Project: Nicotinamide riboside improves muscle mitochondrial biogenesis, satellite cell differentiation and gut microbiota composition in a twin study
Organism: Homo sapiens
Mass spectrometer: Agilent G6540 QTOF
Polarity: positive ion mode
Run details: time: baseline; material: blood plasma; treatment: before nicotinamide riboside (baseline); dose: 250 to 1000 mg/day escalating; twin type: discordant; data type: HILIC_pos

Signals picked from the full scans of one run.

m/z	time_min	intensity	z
1132.951	3.31	3.9e2	1
1132.457	3.32	2.6e3	1
964.534	3.32	2.3e3	1
156.042	3.32	1.6e3	-
1468.298	3.32	1.5e3	1
371.255	3.32	1.4e3	1
547.360	3.32	1.1e3	-
591.385	3.32	9.4e2	1
1005.513	3.32	9.2e2	-
1344.359	3.32	6.8e2	-
1425.320	3.32	5.2e2	-
402.268	3.32	4.4e2	-
445.292	3.33	1.5e3	1
1552.261	3.33	1.3e3	1
517.349	3.33	9.2e2	-
577.371	3.33	7.9e2	-
714.649	3.33	7.5e2	-
561.373	3.33	7.4e2	-
461.301	3.33	5.4e2	-
1260.409	3.33	3.9e2	-
1046.496	3.34	2.4e3	1
460.767	3.34	2.3e3	-
1300.378	3.34	2.1e3	1
1216.417	3.34	2.1e3	1
489.318	3.34	1.2e3	-
1299.374	3.34	9.0e2	-
504.333	3.34	6.9e2	-
294.844	3.34	6.4e2	-
1594.242	3.34	5.6e2	1
837.592	3.34	4.2e2	-
374.808	3.35	2.3e3	-
415.282	3.35	2.1e3	-
1470.295	3.35	1.2e3	1
473.323	3.35	1.1e3	-
376.806	3.35	9.5e2	-
1466.300	3.35	9.0e2	-
1257.400	3.35	8.1e2	-
922.552	3.35	8.0e2	1
1173.438	3.35	7.8e2	1
1383.338	3.35	6.4e2	-
1427.317	3.35	6.2e2	1
635.407	3.35	5.6e2	-
1388.336	3.35	5.6e2	-
679.431	3.35	5.4e2	-
1052.499	3.35	4.8e2	-
621.397	3.35	4.3e2	-
459.308	3.36	2.3e3	1
628.689	3.36	1.9e3	-
401.265	3.36	1.3e3	-
963.535	3.36	1.2e3	-
1006.518	3.36	8.4e2	1
1343.360	3.36	7.2e2	-
605.398	3.36	6.2e2	-
548.365	3.36	4.6e2	-
1136.453	3.36	4.4e2	-
357.239	3.37	7.1e2	-
233.079	3.37	5.9e2	-
196.074	3.38	2.2e3	-
282.817	3.38	1.1e3	-
784.585	3.38	7.6e2	-
266.151	3.38	6.8e2	-
416.284	3.38	6.1e2	-
504.339	3.38	4.7e2	-
206.191	3.38	3.9e2	-
385.271	3.39	1.1e3	1
635.414	3.39	4.2e2	-
122.096	3.40	8.9e2	-
395.358	3.40	6.6e2	-
1008.076	3.41	1.9e3	-
859.577	3.41	1.7e3	-
284.295	3.41	1.6e3	-
817.717	3.41	1.6e3	-
901.431	3.41	1.4e3	-
880.503	3.41	1.4e3	-
819.709	3.41	1.3e3	-
815.717	3.41	1.3e3	-
857.576	3.41	1.3e3	-
899.435	3.41	1.3e3	-
836.648	3.41	1.2e3	-
861.570	3.41	1.1e3	-
903.431	3.41	1.1e3	-
878.507	3.41	9.9e2	-
905.427	3.41	8.2e2	-
964.223	3.41	7.9e2	-
844.635	3.41	7.3e2	-
884.497	3.41	7.1e2	-
987.144	3.41	7.1e2	-
834.648	3.41	6.3e2	-
114.064	3.41	5.7e2	-
638.414	3.41	4.1e2	-
1010.072	3.42	1.8e3	-
1006.077	3.42	1.7e3	-
484.555	3.42	1.5e3	-
1004.082	3.42	1.4e3	-
838.644	3.42	1.4e3	-
486.552	3.42	1.4e3	-
410.622	3.42	1.4e3	-
840.641	3.42	1.4e3	-
1012.070	3.42	1.1e3	-
708.348	3.42	1.0e3	-
